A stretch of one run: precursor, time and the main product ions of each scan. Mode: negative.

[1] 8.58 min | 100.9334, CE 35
strong (>30%): 100.9333
medium (5-30%): 62.9488 90.0939

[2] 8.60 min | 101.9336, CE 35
strong (>30%): 51.1094 51.2389 59.3249 96.1226

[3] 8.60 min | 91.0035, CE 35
strong (>30%): 50.0150 50.7775 56.5125 63.6608 66.9740 73.4886

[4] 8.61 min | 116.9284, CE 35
strong (>30%): 99.9255 116.9282
weak (<5%): 73.0292 100.9256

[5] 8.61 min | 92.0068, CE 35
strong (>30%): 50.3581 50.4964 52.3931 53.2848 56.4759 56.6640 61.8803 67.9477 84.1439

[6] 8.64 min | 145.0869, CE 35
strong (>30%): 100.9333
medium (5-30%): 99.0812 99.9256
weak (<5%): 83.9307 101.9334 116.9283 145.0869

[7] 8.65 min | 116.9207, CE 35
strong (>30%): 99.9255
weak (<5%): 73.0291 100.9257

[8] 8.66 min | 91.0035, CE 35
strong (>30%): 52.8162 53.6071 59.0264 60.7886 77.5821 86.6624

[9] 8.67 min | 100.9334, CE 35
strong (>30%): 83.9306 100.9334
medium (5-30%): 55.7860 64.6423 68.5905 84.4419 98.4555

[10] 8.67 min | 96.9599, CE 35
strong (>30%): 79.9570 96.9598
medium (5-30%): 78.9587
weak (<5%): 67.0832

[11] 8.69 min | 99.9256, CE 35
strong (>30%): 64.5738 66.7150 67.7710 99.9254

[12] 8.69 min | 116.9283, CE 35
strong (>30%): 99.9255 116.9282
weak (<5%): 73.0293 100.9255

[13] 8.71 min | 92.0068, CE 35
strong (>30%): 50.3167 55.8674 61.4735 64.1675 64.8831 74.0233 80.8687

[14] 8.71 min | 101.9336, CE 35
strong (>30%): 59.9632 61.9460 81.8725

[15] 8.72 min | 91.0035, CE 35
strong (>30%): 55.6150 56.2224 61.2641 69.7257

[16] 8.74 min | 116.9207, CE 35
strong (>30%): 99.9255
weak (<5%): 73.0292 100.9256

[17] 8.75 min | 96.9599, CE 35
strong (>30%): 79.9570 96.9598
medium (5-30%): 78.9587
weak (<5%): 56.4977

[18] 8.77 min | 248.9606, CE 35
strong (>30%): 112.9853
medium (5-30%): 79.9572 96.9599 203.9181
weak (<5%): 55.9210 182.1908 214.7542 236.0938

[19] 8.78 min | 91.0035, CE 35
strong (>30%): 59.7142 63.9476 70.2483 74.3401 82.3586 86.6918

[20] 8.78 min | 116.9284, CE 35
strong (>30%): 99.9255 116.9282
weak (<5%): 73.0291 100.9256

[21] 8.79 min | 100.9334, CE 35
strong (>30%): 83.9306 100.9332
medium (5-30%): 57.0343 80.8814

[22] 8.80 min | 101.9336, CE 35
strong (>30%): 77.8843 83.9305 86.9490

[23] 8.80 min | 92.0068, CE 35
strong (>30%): 52.3454 57.1192 58.6919 59.4704 61.9397 64.5758 70.4958 75.0438 77.8228

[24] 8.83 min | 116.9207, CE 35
strong (>30%): 99.9255
weak (<5%): 73.0291 100.9257

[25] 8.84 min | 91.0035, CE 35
strong (>30%): 50.9255 51.0378 53.9520 70.1400 79.7298

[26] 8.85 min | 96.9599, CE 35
strong (>30%): 79.9571 96.9598
medium (5-30%): 78.9587
weak (<5%): 52.2710 78.8328

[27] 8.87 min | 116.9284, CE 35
strong (>30%): 99.9255 116.9282
weak (<5%): 73.0291 100.9257

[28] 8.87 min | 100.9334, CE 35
strong (>30%): 83.9305 100.9334
medium (5-30%): 54.0254 58.9878 96.0620

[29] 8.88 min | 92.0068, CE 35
strong (>30%): 52.3680 61.9775 66.5581 70.9783 77.8073 90.2083

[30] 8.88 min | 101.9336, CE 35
strong (>30%): 54.9547 60.4123 77.3108 91.8428 92.4729 98.9916

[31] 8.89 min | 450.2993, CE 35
strong (>30%): 78.9587 100.9333 140.0114 450.2983
medium (5-30%): 61.9880 63.9426 116.9283 130.9439 154.9365 196.0376 253.2531 272.9071 320.3265
weak (<5%): 127.8337

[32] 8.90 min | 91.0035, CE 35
strong (>30%): 56.2191 58.8705 61.3861 64.2061 64.5048 64.7684 69.1174

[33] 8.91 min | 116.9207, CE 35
strong (>30%): 99.9255
medium (5-30%): 73.0292
weak (<5%): 100.9256

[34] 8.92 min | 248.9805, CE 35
strong (>30%): 68.9954 112.9852
weak (<5%): 50.9718 79.9571 84.9904 96.9600 109.0102 180.9123 215.2398 218.1866 218.8179

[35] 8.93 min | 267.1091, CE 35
strong (>30%): 79.9570 207.0511
medium (5-30%): 96.9597 98.9555 100.9333 165.0042 180.9989
weak (<5%): 57.0342 80.8811 130.1077 130.9437 135.0448 225.0610 267.1083

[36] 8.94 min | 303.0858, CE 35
strong (>30%): 53.9462 77.9108 96.9596 124.9796 246.9295

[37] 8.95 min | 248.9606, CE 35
strong (>30%): 68.9954 112.9853
medium (5-30%): 79.9570
weak (<5%): 59.9782 77.9511 152.9176 180.9122 202.8437 223.8318 245.1860

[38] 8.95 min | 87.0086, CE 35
strong (>30%): 64.7842 87.0084

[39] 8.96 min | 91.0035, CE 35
strong (>30%): 53.0230 53.0245 63.1311 86.1083

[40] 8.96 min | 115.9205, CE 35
strong (>30%): 99.9255 115.9203
weak (<5%): 83.9305

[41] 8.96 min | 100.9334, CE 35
strong (>30%): 83.9306 100.9332
medium (5-30%): 52.1465 52.1868 53.3586 56.6151

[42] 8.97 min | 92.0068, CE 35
strong (>30%): 57.4463 67.9547 71.1559

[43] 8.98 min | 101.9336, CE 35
strong (>30%): 65.9515 83.9307 93.9219

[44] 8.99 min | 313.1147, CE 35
strong (>30%): 207.0512
medium (5-30%): 165.0043 180.9992 225.0615 267.1089 269.1287
weak (<5%): 166.8236 185.0080 249.0981

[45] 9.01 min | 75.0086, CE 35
strong (>30%): 75.0084
medium (5-30%): 56.0935 56.7155 59.7017 61.1517

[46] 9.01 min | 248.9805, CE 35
strong (>30%): 112.9853
medium (5-30%): 68.9953 79.9571 149.9710 149.9881
weak (<5%): 73.9434 150.0130

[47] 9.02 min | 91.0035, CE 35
strong (>30%): 53.5250 54.5014 64.8787 67.2960 87.3966

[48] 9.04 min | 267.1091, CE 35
strong (>30%): 79.9570 98.9557
medium (5-30%): 89.0422 89.0809 91.9165 96.9600 100.9334 112.8576 161.1556 207.0517

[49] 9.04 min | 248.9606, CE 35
strong (>30%): 112.9853
medium (5-30%): 68.9955
weak (<5%): 90.1073 104.8766 125.1570 234.1619

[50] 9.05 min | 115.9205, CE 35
strong (>30%): 99.9255 115.9203
weak (<5%): 78.9411 83.9306 97.9312 98.0247

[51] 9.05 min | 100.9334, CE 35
strong (>30%): 59.0314 83.9307 100.9333
medium (5-30%): 68.9554 74.1077

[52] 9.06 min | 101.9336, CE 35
strong (>30%): 53.4357 59.2483 60.4937 67.1085 71.6434 86.4128 87.3152 97.2469 100.4197

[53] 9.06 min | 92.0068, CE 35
strong (>30%): 56.9061 57.7367 58.5960 62.5952 67.3090 68.6848 77.9239 82.6872 85.7194 86.6002 88.7648

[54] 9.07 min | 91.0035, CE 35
strong (>30%): 60.6933

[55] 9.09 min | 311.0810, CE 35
strong (>30%): 146.9608 174.9557 183.0118
medium (5-30%): 118.9660 184.0195 267.0182 311.0804
weak (<5%): 79.9569 99.1018 101.0628 119.0496 170.0044 197.0274 208.9001

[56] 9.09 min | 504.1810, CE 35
strong (>30%): 100.9333 130.9438

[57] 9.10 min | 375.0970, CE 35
strong (>30%): 311.0804
medium (5-30%): 267.0182
weak (<5%): 293.0696 312.0826

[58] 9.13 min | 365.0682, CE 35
strong (>30%): 149.9706 149.9781 149.9871 149.9950 150.0030 297.1526 311.0809
medium (5-30%): 88.9445 128.1304 150.0111 183.8907 358.6962

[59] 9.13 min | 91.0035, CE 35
strong (>30%): 50.9599 54.7680 55.3842 74.1022 87.0232

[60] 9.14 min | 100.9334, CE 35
strong (>30%): 83.9307 100.9334
medium (5-30%): 51.8860 86.6062 90.2860

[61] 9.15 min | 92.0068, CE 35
strong (>30%): 51.4214 54.0747 55.7308 59.6396 61.9089 64.8186 66.5759 66.8031 71.0023

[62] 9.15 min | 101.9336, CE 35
strong (>30%): 50.8078 61.8918 64.6780 64.7503 65.3899 67.2714 68.2056 68.2515 82.2393 86.7765

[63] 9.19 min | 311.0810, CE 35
strong (>30%): 183.0118
medium (5-30%): 146.9609 174.9557 184.0197
weak (<5%): 74.0175 79.9777 119.0499 147.1162 192.9065

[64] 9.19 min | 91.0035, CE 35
strong (>30%): 51.7422 56.7310 64.0482 75.1595 75.5209 81.1566 86.4697 88.0876

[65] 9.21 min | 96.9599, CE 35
strong (>30%): 79.9571 96.9598
medium (5-30%): 78.9588
weak (<5%): 63.0888 90.9393

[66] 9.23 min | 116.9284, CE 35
strong (>30%): 99.9255 116.9282
medium (5-30%): 73.0293
weak (<5%): 51.9052 51.9621 56.0426 56.9180 60.0570 63.0363 71.0499 100.9256

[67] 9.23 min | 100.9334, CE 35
strong (>30%): 54.7354 59.7854 82.9693 92.7024 100.9335

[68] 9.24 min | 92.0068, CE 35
strong (>30%): 55.9000 60.8995 74.3239 81.0282

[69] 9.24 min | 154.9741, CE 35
strong (>30%): 66.9942 110.9840
medium (5-30%): 59.3122 87.0085 103.6520 105.2688 110.5050 132.6087
weak (<5%): 62.3268

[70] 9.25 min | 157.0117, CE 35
strong (>30%): 89.0241
weak (<5%): 86.0639 138.0307 145.1031

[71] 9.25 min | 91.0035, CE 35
strong (>30%): 51.8410 53.9785 55.2113 64.6982 76.5282 79.5717

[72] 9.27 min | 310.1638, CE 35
strong (>30%): 146.9608 174.9557 181.1595 242.1755 264.1577
medium (5-30%): 90.9858 101.1373 103.1306 145.1812 180.7839 183.0117 194.1764 244.0132 272.0791

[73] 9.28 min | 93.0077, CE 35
strong (>30%): 51.9833 54.5712 55.2990 56.4837 69.4714 72.5542 72.8292 75.6539 77.3434 81.8444 85.5058

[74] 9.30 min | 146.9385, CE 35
strong (>30%): 61.9881 109.1142 131.9530 144.8952

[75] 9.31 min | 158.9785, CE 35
strong (>30%): 102.9884 130.9835
medium (5-30%): 57.3062 63.4828 64.1082 68.9955 78.7791 86.5685 95.7344 108.2897

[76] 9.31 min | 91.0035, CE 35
strong (>30%): 55.4748 61.7731 68.4092 70.3004

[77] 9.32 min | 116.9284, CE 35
strong (>30%): 99.9255 116.9282
medium (5-30%): 73.0292
weak (<5%): 52.0342 59.0137 101.9416 106.9460 106.9502

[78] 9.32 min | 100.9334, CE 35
strong (>30%): 58.3957 72.2428 72.9217 99.4064 100.9332

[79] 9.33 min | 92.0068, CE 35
strong (>30%): 63.1165 72.8757 83.3585

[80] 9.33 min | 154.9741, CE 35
strong (>30%): 66.9942 110.9840
medium (5-30%): 86.0870 101.0269 154.9744

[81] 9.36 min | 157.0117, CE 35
strong (>30%): 89.0241
medium (5-30%): 57.9237 58.8180 59.2923 69.9225 86.8147 95.5237 111.3504 118.7234

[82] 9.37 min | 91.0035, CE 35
strong (>30%): 50.8634 68.4833 77.3146 86.3662 88.1510

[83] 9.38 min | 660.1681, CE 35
strong (>30%): 570.1718
medium (5-30%): 511.1579 526.1817
weak (<5%): 496.1355 498.1512 525.1755 571.1769 602.1650

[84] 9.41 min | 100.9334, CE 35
strong (>30%): 50.0617 51.9956 67.9442 83.9307 100.9334

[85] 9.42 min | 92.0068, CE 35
strong (>30%): 53.2719 62.9975 64.5760 81.1806 85.2687 85.6471

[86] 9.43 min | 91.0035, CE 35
strong (>30%): 56.2348 57.0642 58.5697 58.5762 58.6993 60.4212 60.6359 61.0035 62.0454 63.5351 71.1152 72.1927

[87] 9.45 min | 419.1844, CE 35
strong (>30%): 374.2445
weak (<5%): 283.2644

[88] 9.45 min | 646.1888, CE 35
strong (>30%): 374.2447 570.1728
medium (5-30%): 72.9929 76.8868 129.8658 165.1507 193.7701 207.0363 283.7582 335.0599 511.1601

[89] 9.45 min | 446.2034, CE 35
strong (>30%): 61.9880
weak (<5%): 71.0172 75.0298 135.0449 250.0768

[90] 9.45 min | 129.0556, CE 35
strong (>30%): 98.9388
medium (5-30%): 61.9048 85.0291 97.9311
weak (<5%): 92.8954

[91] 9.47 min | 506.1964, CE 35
strong (>30%): 100.9333 130.9438

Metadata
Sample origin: Homo sapiens
Acquired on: Thermo Fusion Tribrid Orbitrap
Clinical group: non-IBD control
Treatment: none (non-IBD control)
Material: colon biopsy
Sample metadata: chromatography: Reversed phase; ACQUITY UPLC CSH C18 (100 x 1 mm, 1.7 um); factor: Control
Study: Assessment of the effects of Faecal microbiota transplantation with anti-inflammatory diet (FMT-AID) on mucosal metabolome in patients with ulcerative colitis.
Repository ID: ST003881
